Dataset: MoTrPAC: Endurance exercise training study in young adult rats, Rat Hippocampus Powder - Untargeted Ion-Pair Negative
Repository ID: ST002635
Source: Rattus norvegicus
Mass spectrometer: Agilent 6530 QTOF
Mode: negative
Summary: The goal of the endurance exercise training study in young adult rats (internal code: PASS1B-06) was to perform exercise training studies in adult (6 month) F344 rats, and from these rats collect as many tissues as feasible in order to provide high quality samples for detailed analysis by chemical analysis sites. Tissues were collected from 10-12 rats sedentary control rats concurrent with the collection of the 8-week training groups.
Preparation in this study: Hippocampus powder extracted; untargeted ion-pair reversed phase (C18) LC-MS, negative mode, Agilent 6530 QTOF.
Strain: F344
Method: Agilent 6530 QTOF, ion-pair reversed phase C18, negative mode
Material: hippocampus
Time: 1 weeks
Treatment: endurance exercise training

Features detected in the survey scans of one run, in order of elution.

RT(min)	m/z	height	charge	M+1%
14.67	491.321	1.3e3	-	-
14.67	475.334	1.2e3	-	-
14.67	560.153	1.1e3	-	-
14.69	983.995	4.9e3	1	33
14.69	281.173	4.3e3	-	-
14.69	736.053	3.8e3	-	-
14.69	284.146	2.8e3	-	-
14.69	646.323	2.8e3	1	39
14.69	529.466	1.7e3	-	-
14.69	900.255	1.7e3	-	-
14.69	475.174	1.5e3	-	-
14.69	882.616	1.2e3	-	-
14.69	1123.391	1.1e3	-	-
14.69	725.286	1.0e3	-	-
14.70	730.610	2.4e3	-	-
14.70	821.021	2.4e3	-	-
14.70	730.294	2.3e3	-	-
14.70	822.602	1.8e3	1	67
14.70	475.326	1.6e3	-	-
14.70	1064.014	1.2e3	-	-
14.70	1096.021	1.2e3	-	-
14.70	883.606	1.0e3	-	-
14.70	826.780	1.0e3	-	-
14.72	931.462	3.7e3	1	51
14.72	953.443	2.9e3	1	62
14.72	728.266	2.3e3	-	-
14.72	397.226	2.1e3	-	-
14.72	529.297	1.5e3	-	-
14.72	1052.019	1.3e3	-	-
14.72	1106.016	1.1e3	-	-
14.72	633.275	1.0e3	-	-
14.74	959.197	3.6e3	1	43
14.74	786.268	3.0e3	-	-
14.74	783.291	3.0e3	-	-
14.74	1044.173	2.8e3	-	-
14.74	667.625	1.8e3	-	-
14.74	485.280	1.7e3	-	-
14.74	727.642	1.6e3	1	57
14.74	1160.043	1.4e3	-	-
14.74	868.269	1.4e3	-	-
14.74	868.564	1.2e3	-	-
14.74	841.444	1.0e3	-	-
14.75	496.312	4.1e3	-	-
14.75	590.244	4.0e3	-	-
14.75	533.285	3.1e3	1	33
14.75	1188.558	2.8e3	1	60
14.75	914.067	2.3e3	-	-
14.75	489.359	2.0e3	-	-
14.75	1129.150	2.0e3	-	-
14.75	902.425	1.7e3	-	-
14.75	668.627	1.5e3	-	-
14.75	508.274	1.2e3	-	-
14.75	894.940	1.1e3	-	-
14.75	634.316	1.1e3	-	-
14.75	112.986	1.0e3	-	-
14.77	1179.705	3.8e3	1	62
14.77	570.329	3.2e3	1	45
14.77	730.620	3.0e3	-	-
14.77	494.331	2.6e3	-	-
14.77	955.979	1.6e3	-	-
14.77	672.250	1.6e3	-	-
14.77	930.159	1.5e3	-	-
14.77	456.331	1.5e3	-	-
14.77	1186.710	1.4e3	-	-
14.77	1006.017	1.1e3	-	-
14.77	254.219	1.0e3	-	-
14.79	522.301	5.0e3	1	27
14.79	1098.659	4.6e3	1	63
14.79	760.203	3.6e3	1	41
14.79	1009.631	3.0e3	-	-
14.79	130.944	2.9e3	-	-
14.79	1142.688	2.6e3	1	56
14.79	590.252	2.4e3	1	55
14.79	1053.653	2.2e3	-	-
14.79	493.338	1.9e3	-	-
14.79	725.227	1.8e3	-	-
14.79	845.183	1.4e3	-	-
14.79	894.459	1.1e3	-	-
14.79	714.240	1.1e3	-	-
14.79	528.475	1.0e3	-	-
14.80	330.264	4.9e3	1	33
14.80	640.249	4.8e3	1	45
14.80	454.264	2.0e3	-	-
14.80	967.462	1.5e3	-	-
14.80	945.478	1.3e3	-	-
14.80	467.306	1.3e3	-	-
14.80	63.993	1.2e3	-	-
14.80	810.204	1.2e3	-	-
14.82	651.391	4.3e3	1	40
14.82	253.216	3.3e3	-	-
14.82	616.251	2.3e3	-	-
14.82	742.425	2.1e3	-	-
14.82	561.352	1.6e3	-	-
14.82	807.482	1.5e3	-	-
14.82	323.188	1.1e3	-	-
14.82	663.295	1.0e3	-	-
14.84	658.419	4.0e3	1	65
14.84	580.117	3.6e3	-	-
14.84	410.236	3.4e3	1	37
14.84	669.295	2.8e3	1	52
14.84	331.235	2.6e3	-	-
14.84	695.236	1.8e3	-	-
14.84	463.133	1.5e3	-	-
14.84	143.992	1.5e3	-	-
14.84	592.304	1.5e3	-	-
14.84	492.165	1.5e3	-	-
14.84	1097.690	1.4e3	-	-
14.84	659.343	1.3e3	1	54
14.84	873.455	1.3e3	-	-
14.84	811.597	1.1e3	-	-
14.84	893.516	1.1e3	-	-
14.84	824.609	1.1e3	-	-
14.84	633.279	1.0e3	-	-
14.85	507.272	4.4e3	-	-
14.85	407.187	3.5e3	-	-
14.85	868.519	3.4e3	-	-
14.85	494.296	3.4e3	-	-
14.85	746.458	2.8e3	1	53
14.85	673.357	2.6e3	1	57
14.85	665.094	2.5e3	-	-
14.85	721.414	2.5e3	1	51
14.85	496.141	1.5e3	-	-
14.85	984.995	1.2e3	-	-
14.85	664.291	1.1e3	-	-
14.85	848.454	1.0e3	-	-
14.87	552.330	3.6e3	-	-
14.87	928.086	2.5e3	-	-
14.87	556.300	2.4e3	-	-
14.87	826.467	2.3e3	-	-
14.87	822.611	2.0e3	-	-
14.87	691.297	1.7e3	-	-
14.87	731.623	1.7e3	-	-
14.87	953.496	1.4e3	1	74
14.87	687.433	1.2e3	-	-
14.87	618.289	1.2e3	-	-
14.87	402.297	1.0e3	-	-
14.88	611.402	3.4e3	1	46
14.88	750.071	1.7e3	-	-
14.88	758.336	1.4e3	-	-
14.88	1002.318	1.4e3	-	-
14.88	835.047	1.4e3	-	-
14.88	489.190	1.4e3	-	-
14.90	578.333	4.6e3	1	39
14.90	994.353	1.9e3	-	-
14.90	421.256	1.6e3	-	-
14.90	920.027	1.0e3	-	-
14.92	694.235	4.7e3	-	-
14.92	850.469	4.6e3	1	45
14.92	872.451	2.8e3	-	-
14.92	688.285	2.0e3	-	-
14.92	864.188	2.0e3	-	-
14.92	949.166	1.8e3	-	-
14.92	558.291	1.7e3	-	-
14.92	303.234	1.6e3	-	-
14.92	621.304	1.6e3	-	-
14.92	408.190	1.5e3	-	-
14.92	435.211	1.3e3	-	-
14.92	132.923	1.3e3	-	-
14.92	390.312	1.0e3	-	-
14.93	779.210	3.4e3	1	34
14.93	1049.564	2.7e3	-	-
14.93	892.515	2.0e3	-	-
14.93	1071.543	1.2e3	-	-
14.95	714.295	2.1e3	1	39
14.95	691.259	1.8e3	-	-
14.95	708.349	1.7e3	1	44
14.95	1025.565	1.5e3	1	54
14.95	711.325	1.5e3	-	-
14.95	773.261	1.1e3	-	-
14.95	588.329	1.0e3	-	-
14.97	1052.337	4.9e3	1	49
14.97	582.283	4.0e3	1	27
14.97	446.288	3.0e3	-	-
14.97	670.232	2.8e3	-	-
14.97	1067.609	2.6e3	1	66
14.97	664.284	1.6e3	-	-
14.97	383.293	1.5e3	-	-
14.97	861.256	1.2e3	-	-
14.97	744.435	1.2e3	-	-
14.97	799.275	1.1e3	-	-
14.98	687.324	4.0e3	-	-
14.98	684.350	3.4e3	1	51
14.98	700.413	1.9e3	-	-
14.98	1043.610	1.5e3	1	66
14.98	722.406	1.5e3	1	69
14.98	495.331	1.3e3	-	-
14.98	840.186	1.1e3	-	-
14.98	528.305	1.1e3	-	-
14.98	1148.652	9.9e2	-	-
15.00	656.419	4.6e3	1	33
15.00	690.299	3.8e3	1	52
15.00	612.360	3.5e3	1	55
15.00	656.265	2.4e3	1	31
15.00	775.277	2.3e3	-	-
15.00	942.103	1.8e3	-	-
15.00	657.389	1.1e3	-	-
15.00	632.313	1.0e3	-	-
15.02	568.335	2.9e3	-	-
15.02	860.253	2.2e3	-	-
15.02	495.296	1.6e3	-	-
